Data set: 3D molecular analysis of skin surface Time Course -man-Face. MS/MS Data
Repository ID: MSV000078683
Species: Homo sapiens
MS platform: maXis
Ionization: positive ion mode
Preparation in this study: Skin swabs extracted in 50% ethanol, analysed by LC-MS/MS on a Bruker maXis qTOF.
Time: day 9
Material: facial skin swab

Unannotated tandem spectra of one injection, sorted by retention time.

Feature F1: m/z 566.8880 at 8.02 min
['147.0848','53.5'  '162.9390','27.2'  '226.9536','40.4'  '227.0220','26.3'  '362.9280','100.0'  '363.9290','24.6'  '430.9160','32.4'  '479.1772','24.6'  '495.3708','47.4'  '496.3636','34.2'  '499.1211','23.7'  '536.9079','33.3'  '550.3980','22.8'  '565.2285','29.8']

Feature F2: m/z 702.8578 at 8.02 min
['113.1395','19.4'  '116.0755','24.8'  '158.9627','66.5'  '226.9492','51.5'  '237.0751','20.4'  '313.2875','20.9'  '362.9328','42.7'  '430.9122','100.0'  '431.9262','23.3'  '439.3695','21.9'  '490.8539','24.8'  '499.9070','20.9'  '566.8862','33.0'  '635.5109','20.4']

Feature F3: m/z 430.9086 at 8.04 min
['90.9590','28.3'  '90.9780','33.5'  '158.9619','28.3'  '226.9496','100.0'  '226.9890','25.7'  '228.0397','25.7'  '318.8746','30.9'  '362.9144','23.7'  '378.0742','13.8'  '411.3574','23.0'  '414.3743','15.8'  '429.2241','5.3'  '429.2943','27.0']

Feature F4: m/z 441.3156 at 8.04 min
['213.1606','20.4'  '244.2007','20.4'  '287.2073','36.5'  '365.3008','46.2'  '373.2693','37.6'  '374.2873','43.0'  '395.8995','36.5'  '439.2734','57.0'  '439.3160','47.3'  '439.3510','36.5'  '441.3215','100.0']

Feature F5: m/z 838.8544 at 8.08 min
['81.8918','53.5'  '155.9676','49.5'  '158.9664','80.2'  '203.1483','50.5'  '226.9470','100.0'  '227.9556','44.6'  '430.9108','51.5'  '439.2276','58.4'  '498.8943','87.1'  '534.1121','47.5'  '566.8833','70.3'  '603.5067','52.5'  '704.8746','50.5'  '738.4622','47.5']

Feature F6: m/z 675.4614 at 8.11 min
['128.9543','22.7'  '167.1012','19.7'  '226.9559','15.7'  '315.1643','17.5'  '362.9259','17.9'  '389.2939','14.4'  '402.2290','14.4'  '469.8987','14.8'  '474.9341','18.3'  '504.3279','20.1'  '607.3949','16.2'  '611.0302','15.7'  '615.4364','15.7'  '675.4650','100.0']

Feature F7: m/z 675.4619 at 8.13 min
['219.0680','24.9'  '226.9501','23.7'  '227.1360','24.3'  '300.1748','22.0'  '362.9349','20.8'  '395.8918','22.5'  '430.9249','23.7'  '605.3957','21.4'  '630.4612','28.3'  '640.3369','23.1'  '654.2716','27.7'  '673.0996','22.5'  '673.4611','22.5'  '675.4602','100.0']

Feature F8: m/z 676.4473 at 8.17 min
['107.0235','66.1'  '133.9769','67.8'  '199.1485','86.4'  '235.0964','69.5'  '362.9294','69.5'  '381.1998','66.1'  '401.8780','81.3'  '609.3636','72.9'  '611.3206','69.5'  '641.3644','96.6'  '643.4832','67.8'  '655.0663','100.0'  '661.4800','84.7'  '672.5521','93.3']

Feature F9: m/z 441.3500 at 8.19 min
['197.1227','21.6'  '325.1601','8.6'  '356.9305','22.8'  '371.1705','30.9'  '374.0828','19.1'  '383.3630','22.8'  '407.3181','24.7'  '439.3354','23.5'  '439.7235','19.1'  '441.3454','100.0']

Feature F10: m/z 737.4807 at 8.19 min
['85.8874','44.1'  '189.8775','35.5'  '210.1172','39.8'  '213.9486','65.6'  '226.9527','100.0'  '281.2210','37.6'  '345.1656','43.0'  '362.9201','70.9'  '421.6741','37.6'  '498.8980','37.6'  '577.4490','39.8'  '702.8782','54.8'  '735.4370','39.8'  '737.4753','79.6']

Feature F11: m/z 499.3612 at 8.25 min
['95.0704','15.8'  '158.9670','16.2'  '169.2177','22.1'  '226.9509','94.2'  '227.9586','22.5'  '294.9353','35.0'  '296.9523','17.5'  '319.2124','11.2'  '362.9245','27.5'  '388.8661','12.9'  '430.9303','15.4'  '460.3355','10.8'  '484.4458','14.2'  '499.3600','100.0']

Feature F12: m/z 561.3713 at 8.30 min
['131.8452','38.3'  '226.9559','29.8'  '250.1678','56.4'  '330.6566','38.3'  '349.2305','19.2'  '356.8932','37.2'  '362.9232','29.8'  '366.4503','46.8'  '423.1675','27.7'  '493.3388','37.2'  '528.3959','14.9'  '557.0105','14.9'  '559.3682','55.3'  '561.3762','100.0']

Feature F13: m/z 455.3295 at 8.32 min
['329.1854','17.5'  '387.2482','20.4'  '388.2501','17.1'  '389.2626','8.5'  '391.3111','17.1'  '413.2834','20.8'  '417.8212','16.1'  '420.2127','18.0'  '453.5242','18.0'  '455.3319','100.0']

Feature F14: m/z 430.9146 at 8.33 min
['158.9656','26.0'  '226.9501','100.0'  '228.9573','13.0'  '294.9424','15.6'  '295.1783','13.9'  '311.3077','15.1'  '320.8538','8.2'  '345.7691','14.7'  '362.9233','18.6'  '373.2676','15.1'  '374.2988','12.5'  '409.1966','10.8'  '428.3216','23.8'  '429.2983','19.5']

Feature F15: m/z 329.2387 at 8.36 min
['101.8796','15.9'  '228.7345','2.0'  '244.0297','20.6'  '285.2812','11.5'  '286.2637','11.1'  '287.2917','22.2'  '305.3069','11.5'  '329.2427','100.0']

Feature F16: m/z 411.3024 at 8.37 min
['228.0306','19.3'  '254.2484','23.0'  '277.2668','27.3'  '278.1889','28.6'  '299.1926','18.0'  '301.1340','18.6'  '329.2430','24.2'  '331.3410','16.8'  '350.2802','14.9'  '366.3666','32.3'  '371.1517','23.6'  '408.3072','24.8'  '409.2609','14.9'  '411.3068','100.0']

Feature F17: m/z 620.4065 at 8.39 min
['158.9571','29.4'  '283.2545','33.6'  '311.2827','26.0'  '420.8904','23.3'  '471.0949','25.3'  '531.9434','25.3'  '584.8534','26.7'  '585.3974','23.3'  '597.2841','29.4'  '598.8124','24.7'  '617.4038','45.2'  '617.5371','25.3'  '618.3881','26.0'  '620.4067','100.0']

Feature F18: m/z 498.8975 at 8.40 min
['172.1169','26.3'  '183.8112','19.9'  '192.0783','24.0'  '226.9509','88.3'  '227.9466','19.9'  '228.9539','25.1'  '362.9336','57.3'  '411.2482','19.9'  '430.9050','100.0'  '430.9414','19.9'  '433.3453','25.7'  '436.7910','25.7'  '457.3131','20.5'  '496.8383','31.6']

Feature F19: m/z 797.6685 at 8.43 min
['131.0719','60.4'  '149.0953','81.1'  '200.9589','67.2'  '264.1337','70.7'  '277.1348','79.3'  '388.8431','67.2'  '401.1965','82.8'  '499.9135','56.9'  '522.2522','74.1'  '522.8528','75.9'  '591.4570','82.8'  '781.5252','70.7'  '794.9696','60.4'  '795.5449','100.0']

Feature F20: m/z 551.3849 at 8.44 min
['97.1014','83.0'  '107.0483','94.3'  '220.9397','56.6'  '226.9501','60.4'  '269.2199','88.7'  '297.3367','69.8'  '377.2505','100.0'  '412.8607','83.0'  '430.9125','67.9'  '466.2347','64.2'  '475.6938','56.6'  '548.3549','73.6'  '549.3201','30.2'  '549.6280','35.8']

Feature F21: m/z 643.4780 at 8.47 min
['125.0938','32.9'  '193.1775','46.6'  '226.9498','32.2'  '228.1327','37.7'  '288.2402','36.3'  '294.9286','31.5'  '313.2813','36.3'  '319.8632','34.9'  '326.2702','34.9'  '371.2359','32.9'  '387.2354','100.0'  '455.3695','89.7'  '625.4734','49.3'  '626.4678','45.9']

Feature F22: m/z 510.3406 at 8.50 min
['184.8921','10.9'  '226.9530','9.2'  '257.2469','12.9'  '311.1598','9.9'  '373.2177','11.6'  '374.2527','14.6'  '463.8011','12.9'  '468.3557','9.2'  '472.8028','9.9'  '483.2682','9.9'  '507.2466','9.9'  '507.3498','15.3'  '508.3369','12.2'  '510.3476','100.0']

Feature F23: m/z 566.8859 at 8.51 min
['158.9622','36.8'  '190.9409','27.1'  '226.9481','86.8'  '227.9560','26.4'  '255.2241','30.6'  '294.9414','52.1'  '362.9233','77.8'  '363.9331','25.0'  '430.9123','100.0'  '468.4897','23.6'  '486.3187','29.2'  '519.7899','27.1'  '532.8440','28.5'  '559.1885','25.7']

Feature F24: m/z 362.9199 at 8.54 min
['115.0763','23.6'  '117.9746','31.8'  '226.9486','100.0'  '228.9634','32.4'  '305.1678','16.9'  '305.2026','29.1'  '358.2333','14.9'  '360.3219','54.7'  '361.2041','23.0'  '361.2419','22.3'  '361.3276','25.0']

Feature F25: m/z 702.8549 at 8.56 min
['158.9646','28.5'  '184.9787','21.0'  '228.9543','20.0'  '267.1729','20.5'  '294.9365','20.0'  '320.3157','21.5'  '361.3423','22.5'  '363.9545','20.5'  '376.2923','20.5'  '430.9092','100.0'  '431.9160','24.5'  '568.9014','23.5'  '634.8742','24.5'  '700.4868','22.0']

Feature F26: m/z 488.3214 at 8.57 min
['148.0713','53.8'  '173.0895','100.0'  '198.8565','75.0'  '214.9894','75.0'  '218.9089','42.3'  '233.9504','42.3'  '248.2639','94.2'  '310.1705','71.1'  '316.9512','57.7'  '354.8846','42.3'  '372.9216','46.1'  '485.3545','44.2'  '485.4188','44.2'  '486.7132','65.4']

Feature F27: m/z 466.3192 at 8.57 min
['129.0538','74.0'  '145.1001','74.0'  '226.9500','48.0'  '253.1200','12.0'  '362.9310','100.0'  '401.2610','78.0'  '417.3372','56.0'  '421.2497','10.0'  '463.2910','94.0'  '464.2683','62.0']

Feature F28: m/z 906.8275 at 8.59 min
['158.9634','84.0'  '226.9512','100.0'  '294.9289','31.2'  '360.3271','31.2'  '431.2555','34.7'  '566.8791','49.3'  '634.8737','56.2'  '635.8618','36.8'  '702.8618','43.8'  '768.4485','32.6'  '770.8441','31.9'  '770.8630','72.2'  '904.8187','31.2'  '906.8273','41.7']

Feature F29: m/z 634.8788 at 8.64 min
['91.9526','24.9'  '158.9633','21.7'  '226.9524','34.9'  '247.1007','21.7'  '283.2645','21.7'  '294.9391','21.7'  '362.9260','100.0'  '417.3413','23.8'  '430.9125','100.0'  '431.9334','22.8'  '498.8979','33.9'  '561.1144','23.3'  '566.8851','30.2'  '631.6151','22.2']

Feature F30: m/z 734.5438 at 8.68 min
['178.9886','21.1'  '226.9525','100.0'  '266.2464','21.1'  '430.9121','46.7'  '431.9043','22.8'  '566.8918','21.1'  '620.4234','30.0'  '634.8483','23.9'  '652.4096','21.7'  '712.1604','25.0'  '731.4653','28.3'  '731.7327','34.4'  '733.0038','21.7'  '734.5530','25.6']
